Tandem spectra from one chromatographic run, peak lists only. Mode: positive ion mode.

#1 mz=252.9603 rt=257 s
strong (>30%): 216.9408 234.9497 252.9609
medium (5-30%): 71.0728 133.9779 134.9412 140.9180 140.9825 145.0003 163.9613 167.9137 169.9551 170.9254 172.9619 180.9236 182.9357 194.9146 195.1116 195.9210 198.9304 199.9286 203.9460 209.9771 210.9291 212.9216 213.9146 214.9218 217.9330 230.9320 232.9746 235.9501 236.9485 238.9167 239.9474 242.9173 250.9419

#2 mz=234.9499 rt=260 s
strong (>30%): 198.9270 216.9415 234.9522
medium (5-30%): 124.0413 136.9294 161.9619 164.9264 169.9284 171.9592 171.9775 173.0220 173.9421 174.9356 178.9182 183.9149 184.9358 186.9377 188.9923 191.9461 192.9572 195.0199 195.9162 195.9567 200.0487 200.9386 201.9175 204.9155 204.9374 208.9248 211.9331 213.9243 214.9154 220.9650 230.9311 231.9383 232.9589

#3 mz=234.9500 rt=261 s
strong (>30%): 198.9306 216.9403 234.9527
medium (5-30%): 97.0194 113.9628 123.0206 125.9352 140.9166 150.9668 155.9292 156.9238 158.9187 160.9037 164.9317 167.9233 168.9198 170.9650 176.0402 177.9086 178.9150 182.9393 193.9687 194.9057 195.9173 196.9069 201.9440 204.9368 206.0158 208.9237 210.9573 213.9172 214.9183 217.9382 218.9356 230.9345 232.9784

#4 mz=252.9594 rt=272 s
strong (>30%): 216.9425 234.9525
medium (5-30%): 133.9104 134.9810 146.9944 152.9544 155.9195 162.9749 169.9339 172.9664 173.0982 184.9692 188.0148 188.2145 191.9409 194.9037 198.9310 200.0443 200.9394 203.9304 207.0029 208.9355 210.9639 213.9206 217.9410 219.9396 228.9479 228.9991 230.9256 233.9755 235.9546 236.9357 238.9152 242.9269 248.9415 252.9627

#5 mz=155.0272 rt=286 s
strong (>30%): 110.9762 119.0195 128.0221 128.9859 146.9965
medium (5-30%): 49.9515 87.0099 96.0160 100.9920 101.0087 105.0230 106.9941 110.0114 110.0375 114.9667 116.9257 116.9729 116.9966 136.0230 140.9847 141.0250 145.0146 145.9691 150.9992 152.0066 153.0406
weak (<5%): 120.9530

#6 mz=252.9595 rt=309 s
strong (>30%): 198.9277 216.9422 234.9524
medium (5-30%): 100.9927 118.9399 134.9787 138.9650 144.9666 148.9967 151.9303 154.9685 156.9749 163.9669 166.9951 174.9547 180.9845 181.9447 182.9961 191.0328 192.9735 195.9133 198.0076 199.9330 207.0016 210.9853 217.9364 218.9334 219.0129 225.0123 227.9582 228.9963 230.9245 235.9489 236.9573 237.8680 237.9459

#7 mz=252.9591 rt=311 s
strong (>30%): 198.9293 216.9390 234.9534
medium (5-30%): 94.0037 128.9865 133.0040 134.9757 138.9678 152.9900 154.9515 162.9727 167.9805 174.9889 176.9749 176.9992 180.9805 182.9383 184.0263 192.9729 199.9257 199.9708 200.9242 207.0027 208.9308 210.9789 212.9937 214.9568 217.9346 218.9303 219.0034 219.9731 225.0043 227.9522 235.9504 236.9525 252.9620

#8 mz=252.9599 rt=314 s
strong (>30%): 162.9761 198.9300 216.9402 234.9514 236.9491
medium (5-30%): 128.9858 134.9782 144.8448 157.0184 158.9727 164.9711 165.9718 171.0014 171.0378 171.9777 172.9698 173.9335 174.9934 180.9853 189.9833 192.9749 195.0090 206.9417 207.0005 209.9323 210.9857 212.9215 213.9230 217.9422 218.9415 225.0096 229.0007 235.9476 235.9771 243.0207 252.9567

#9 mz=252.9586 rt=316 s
strong (>30%): 198.9294 216.9413 234.9507
medium (5-30%): 83.8845 129.0308 129.1053 134.9788 135.9677 142.8538 146.9148 146.9558 148.9752 152.9831 154.9600 162.9707 164.9285 173.9493 174.9852 180.9845 186.9374 195.9206 199.9323 200.9558 206.9979 211.9515 214.1156 218.9435 219.9417 225.0146 227.9500 228.9448 230.9296 231.9328 235.9483 236.9533 243.0148

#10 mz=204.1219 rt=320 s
strong (>30%): 204.1224
medium (5-30%): 114.9918 116.9278 119.0149 128.0116 130.9646 133.0052 134.9975 142.9913 144.0113 144.0992 145.0470 146.9990 147.9745 148.9508 151.0217 154.9611 156.9783 158.0191 161.0020 162.9771 164.9720 165.0021 166.9606 167.9604 168.9540 170.0155 172.9704 176.9249 179.0240 179.9710 180.9826 184.9706 191.0425 194.9115

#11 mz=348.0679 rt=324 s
strong (>30%): 136.0624 348.0711
medium (5-30%): 99.9829 132.9281 133.9640 136.9353 137.0596 159.0175 167.0078 169.9756 185.9721 186.9722 192.0079 194.9587 199.9566 202.0481 211.9837 217.0224 217.0517 219.9877 228.9882 237.0269 239.9760 255.0824 257.9817 271.9343 278.0012 291.0101 292.9472 310.9529 312.9451 312.9592 312.9738 317.3004 328.9693 331.9563

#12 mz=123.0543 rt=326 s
strong (>30%): 123.0561
medium (5-30%): 91.4081
weak (<5%): 105.5004 106.7230

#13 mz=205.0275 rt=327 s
strong (>30%): 113.0207 114.9969 133.0081
medium (5-30%): 99.0033 100.0725 100.9925 105.0158 110.9885 114.0289 115.0509 115.9624 116.0008 116.9471 121.9862 123.0175 123.0500 131.0160 134.9565 142.0297 144.0061 145.0488 147.0039 147.0520 151.0177 155.0281 157.0158 157.0367 161.0014 162.1176 169.0071 172.9750 177.0332 183.0030 187.0177 195.0479 205.0313

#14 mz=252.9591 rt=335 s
strong (>30%): 216.9418 234.9513
medium (5-30%): 106.9264 134.9826 137.9606 162.9773 164.0383 164.9193 172.9705 174.9849 191.9463 192.9594 192.9776 193.9667 195.9076 198.9329 199.9256 200.9299 201.0886 207.9721 210.9531 213.9177 214.9102 217.9397 220.9563 225.0139 227.9431 227.9738 228.9942 231.9324 235.9553 237.1947 237.9417 242.9203 243.9595 252.9608

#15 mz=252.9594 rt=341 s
strong (>30%): 198.9296 216.9418 234.9515
medium (5-30%): 121.0482 133.9572 137.9514 138.0518 145.9493 155.9173 155.9469 156.9792 167.9952 168.9246 169.9362 173.9241 186.0079 189.9421 194.0052 194.9146 199.9307 200.9484 201.9382 204.9384 210.9832 213.9242 216.9787 217.9250 217.9447 218.9524 219.9396 232.9346 235.9520 236.9483 237.9324 238.9641 252.9623

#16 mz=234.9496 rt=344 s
strong (>30%): 198.9312 216.9416 234.9531
medium (5-30%): 62.9090 116.9303 128.9831 134.9426 135.9388 136.9211 152.9557 157.9514 158.9308 161.9614 162.9985 164.9256 168.9268 169.9324 174.9748 175.0021 175.9397 183.9162 184.9758 185.8947 186.9154 192.9625 197.9685 199.0666 199.9245 201.9437 202.9763 203.9398 208.9193 213.9190 215.9578 218.9417 232.9660

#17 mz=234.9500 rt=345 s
strong (>30%): 198.9287 216.9411 234.9501
medium (5-30%): 111.8437 116.9309 118.0460 134.9467 141.0065 156.9508 156.9732 157.9712 158.9300 159.9791 161.9567 162.0098 162.9297 165.0610 168.9242 176.9337 178.9236 179.9894 180.9327 182.9369 184.9706 193.9323 194.9169 195.9036 197.9739 199.9350 199.9619 213.9253 214.9231 214.9595 217.9350 218.9433 231.9259

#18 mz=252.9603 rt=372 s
strong (>30%): 216.9421 234.9514
medium (5-30%): 90.9412 158.9365 194.9135 198.9309 199.9256 202.9484 209.9454 213.9243 214.9185 218.9440 232.9310 235.9484 236.9484 248.9451 252.9567
weak (<5%): 127.9536 146.9486 154.9537 163.9606 165.8976 172.9694 181.9987 200.9488 206.9856 217.2018 217.9348 221.9271 224.9977 227.9577 230.9295 231.9290 232.0093 232.9638 239.9312

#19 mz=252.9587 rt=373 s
strong (>30%): 198.9288 216.9398 234.9506 252.9609
medium (5-30%): 108.9633 140.9116 145.9044 155.9582 156.9726 158.0191 167.9222 169.9372 176.8986 188.9773 191.9368 193.9279 194.9120 194.9509 195.9093 200.9214 212.9216 213.9222 214.9125 217.9418 218.9516 221.9241 223.9367 224.9865 230.9356 232.9303 235.9572 236.9498 239.9366 248.9391 249.9325 250.9262

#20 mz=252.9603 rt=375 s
strong (>30%): 216.9420 234.9520
medium (5-30%): 128.9427 138.9715 140.9156 145.9548 152.9298 154.9628 163.9621 167.9156 172.9595 183.9171 191.9446 194.9060 195.9111 196.9478 198.9306 200.9418 201.0493 202.9539 208.9339 211.9321 213.9236 214.9205 217.9355 218.9371 221.9151 224.9940 227.9424 230.9268 231.9256 235.9501 236.9473 239.9338 250.9447 252.9615

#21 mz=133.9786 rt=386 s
strong (>30%): 110.0350 119.0357 124.9727 133.9810
medium (5-30%): 88.9520 94.0390 97.9591 106.9646 115.9666 116.9317 120.0194 121.0906 122.9499

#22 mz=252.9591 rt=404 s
strong (>30%): 216.9397 234.9512
medium (5-30%): 121.9918 140.0055 158.9297 167.9175 167.9962 172.9692 180.9162 198.9300 199.9325 200.9279 204.9101 206.9401 213.9238 214.9206 219.9352 230.9313 232.9291 235.9459 236.9391 239.9351 248.9368
weak (<5%): 115.9688 154.9622 177.9041 182.9327 192.9379 194.9040 201.9423 208.9250 218.9421 232.0183 233.9192 250.0348 251.1391

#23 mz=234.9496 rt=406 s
strong (>30%): 198.9316 216.9415 234.9509
medium (5-30%): 46.9011 112.0901 115.9367 133.9134 136.0619 140.9142 156.9263 158.9304 159.0455 163.9418 172.0169 173.9310 178.9201 180.9221 183.9134 190.0957 192.9628 194.9211 195.9155 196.8982 196.9510 200.9505 201.9203 202.9483 208.0097 212.9283 213.9285 214.9218 214.9608 221.9200 230.9348 232.9322 232.9663

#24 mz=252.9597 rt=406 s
strong (>30%): 216.9406 234.9518
medium (5-30%): 98.9798 139.9960 140.9133 141.0027 163.9682 167.9577 173.9467 186.0074 193.9223 194.9027 195.9116 198.9297 199.9351 202.8916 202.9483 203.9107 204.0203 204.9020 204.9329 209.9353 210.9563 212.9190 213.9203 214.9148 217.9362 218.9403 227.9547 230.9288 232.0155 232.9333 235.9515 236.9488 240.9601 252.9593

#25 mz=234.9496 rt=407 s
strong (>30%): 198.9317 216.9407 234.9531
medium (5-30%): 75.0165 121.9535 132.9033 133.9099 138.9639 140.9203 158.9264 165.8976 166.9441 167.9208 170.9690 172.0152 179.9252 181.9143 184.9557 185.9391 186.9239 190.0289 191.9349 192.9877 194.9118 195.9087 196.8219 200.9438 208.9189 208.9916 212.9159 214.9565 217.9371 218.9423 220.9360 231.9380 232.9292

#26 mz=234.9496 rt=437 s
strong (>30%): 198.9303 216.9412 234.9520
medium (5-30%): 136.9584 140.9180 142.9796 158.9250 168.9852 169.9326 174.9457 179.9296 180.9187 183.9147 183.9617 184.9735 185.9303 192.9405 195.9059 196.9436 199.9288 200.9315 200.9506 202.9566 203.9230 208.9223 209.9473 211.0052 212.9084 213.9271 217.9443 221.9297 222.9479 230.9397 231.9472 232.9648
weak (<5%): 168.9133

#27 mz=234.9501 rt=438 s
strong (>30%): 198.9318 216.9420 234.9515
medium (5-30%): 130.9257 137.0702 140.9155 145.9596 151.9258 155.9192 156.0061 156.9338 158.9280 166.9591 167.9130 168.9264 176.9012 178.8926 180.9181 185.9254 186.9320 193.9185 194.9089 195.9083 200.9294 208.9250 210.9591 212.9167 212.9592 213.9209 214.9209 217.9400 218.9428 223.9428 232.9207
weak (<5%): 179.9199 192.9533

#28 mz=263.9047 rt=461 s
strong (>30%): 132.1024
medium (5-30%): 112.9822 125.9374 133.1067 175.9926 180.9375 184.9695 192.0322 193.0156 197.9658 200.9497 216.9438 217.9082 218.9401 222.9339 224.0827 227.8848 228.9717 230.9319 232.8575 232.9509 234.9123 234.9495 238.0440 243.0320 244.9365 244.9807 245.9423 262.1196

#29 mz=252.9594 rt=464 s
strong (>30%): 216.9399 234.9515
medium (5-30%): 127.9445 138.9832 147.9781 158.9264 167.9203 172.9694 173.9781 183.9101 185.9059 185.9333 190.9868 194.9076 194.9619 195.9154 196.9072 198.9325 199.9323 200.9493 203.9366 208.9990 210.9922 211.9370 212.9177 213.9238 214.9141 217.9370 221.9273 232.9345 236.9499 236.9755 237.0000 239.9333 245.0242 249.9376

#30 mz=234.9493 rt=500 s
strong (>30%): 198.9299 216.9413 234.9526
medium (5-30%): 115.9666 125.9441 133.9182 134.9497 136.9421 146.0611 146.9140 158.9250 161.9531 168.9223 173.9264 176.9391 178.9174 180.9215 182.9805 183.9132 186.9206 190.1038 191.9510 194.0717 195.9214 199.9275 201.9176 203.9199 204.9419 206.0414 209.9496 213.9210 214.9172 215.0154 217.9420 222.9455 232.9224

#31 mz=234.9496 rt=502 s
strong (>30%): 198.9310 216.9421 234.9511
medium (5-30%): 96.9959 128.9863 132.8976 133.9161 134.9392 140.9124 143.9441 147.9338 155.9210 158.9310 161.9191 164.9258 165.9053 165.9358 166.9413 169.9474 177.0677 180.9216 181.9422 183.9445 186.9294 187.9199 208.9285 212.9794 213.9310 214.9437 217.9379 218.9241 218.9487 225.8835 230.9257 231.9476 232.9587

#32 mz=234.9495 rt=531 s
strong (>30%): 198.9297 216.9441 234.9520
medium (5-30%): 152.9503 155.9159 158.9289 167.9141 168.9277 168.9703 169.9308 176.8960 178.9256 180.9212 182.9189 183.9648 184.1239 186.9308 191.9418 194.9260 194.9482 195.9140 199.9401 200.9460 202.9909 204.9283 208.9281 209.9372 214.9160 214.9534 215.9566 217.9428 218.9419 220.0740 231.9378 232.9265 232.9599

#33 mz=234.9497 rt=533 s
strong (>30%): 198.9313 216.9402 234.9532
medium (5-30%): 58.9384 107.9404 124.9790 132.9536 133.9076 134.9435 152.9440 158.9272 163.9668 167.9227 168.9247 168.9798 169.9350 177.9053 179.9286 180.9207 186.9302 191.9374 195.9459 196.9072 199.9387 200.9511 204.9341 207.9465 208.9243 212.9227 216.9845 217.0464 217.9321 218.9405 221.9296 222.9394 232.9330

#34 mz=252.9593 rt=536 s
strong (>30%): 198.9303 216.9400 234.9505
medium (5-30%): 140.9146 158.9240 169.9337 186.9238 194.9082 195.9185 195.9606 208.9282 213.9233 214.9187 217.9388 218.9373 221.9279 230.9269 235.9521 236.9457 239.9296 252.9629
weak (<5%): 145.9492 155.9713 156.9833 163.9615 185.8977 199.9376 201.9214 201.9453 212.9189 216.9777 223.9187 231.9379 232.9297 233.9169 242.9299

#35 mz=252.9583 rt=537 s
strong (>30%): 198.9309 216.9409 234.9505
medium (5-30%): 165.8999 172.9724 195.9624 199.9307 213.9223 214.9094 217.9401 218.9432 222.9454 229.9263 232.2929 235.9527 236.9503 239.9348 252.9593
weak (<5%): 134.9383 137.1376 138.9660 140.9225 163.9600 174.9573 176.8904 181.9797 185.9301 186.9175 194.9108 200.9203 211.9234 230.9356 231.9310 236.8990 241.9484 250.9826

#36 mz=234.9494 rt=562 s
strong (>30%): 198.9290 216.9426 234.9525
medium (5-30%): 158.9223 161.9620 162.9257 164.9231 167.9176 168.9282 169.9317 170.9224 170.9633 173.9339 179.9246 186.9247 191.9340 194.8035 194.9062 195.9135 196.9029 197.9042 198.9668 199.9267 200.9497 203.9438 207.1987 208.9289 208.9912 213.9265 214.2201 214.9205 218.9364 221.9297 230.9270 230.9947 232.9660

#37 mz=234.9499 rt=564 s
strong (>30%): 198.9310 216.9409 234.9516
medium (5-30%): 96.9313 133.9174 138.9620 140.9220 147.9261 151.9233 158.9269 161.9602 166.9541 167.9182 173.9314 176.9310 177.9133 180.9157 182.9318 184.9501 186.9254 192.9654 196.9629 204.9333 205.9187 206.9370 209.9535 213.9346 214.9203 214.9502 217.9423 218.9369 219.0161 221.9258 230.9300 232.9279 232.9689

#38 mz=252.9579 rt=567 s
strong (>30%): 198.9285 216.9409 234.9513
medium (5-30%): 154.9574 158.9269 172.9647 186.9260 199.9345 200.9329 203.9146 213.9225 214.9112 218.9424 221.9150 221.9359 235.9569 236.9466 252.9588
weak (<5%): 49.0214 136.9466 145.9507 146.9147 147.9117 163.9624 168.9242 174.9865 180.9189 184.9501 195.9182 215.0883 217.9402 230.9270 231.7358 231.9290 232.9354 237.0901

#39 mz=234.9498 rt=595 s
strong (>30%): 198.9302 216.9380 234.9501
medium (5-30%): 122.9686 124.9704 140.9151 150.0446 155.9216 156.9187 158.9250 161.9570 163.9569 168.9213 171.9646 174.9803 177.9197 178.9159 185.9249 186.9415 191.9483 192.9553 193.0178 193.9462 195.9135 200.9299 200.9416 204.9294 208.9220 210.9734 213.9263 217.9206 217.9434 220.9209 221.9238 230.9316 232.9609

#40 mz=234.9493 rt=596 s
strong (>30%): 198.9301 216.9420 234.9521
medium (5-30%): 133.9779 144.9597 147.9117 153.9321 163.0342 167.9200 169.9327 173.9319 179.9312 180.9216 182.9316 186.9169 186.9367 194.9571 199.9300 200.9404 204.9357 208.9280 214.9273 217.9459 218.9457 222.9282 230.9320 231.9266 232.9321 232.9725
weak (<5%): 139.9369 174.9980 183.9255 184.9702 191.9421 194.9028 205.9309

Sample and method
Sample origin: Homo sapiens
Instrument: maXis
Study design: Metabolomics of human cystic fibrosis lung tissue samples analysed by mass spectrometry.
Run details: clinical group: cystic fibrosis; method: maXis instrument; material: lung tissue
Study: CysticFibrosis LungTissue
Keywords: Cysticn Fibrosis, lung
Accession: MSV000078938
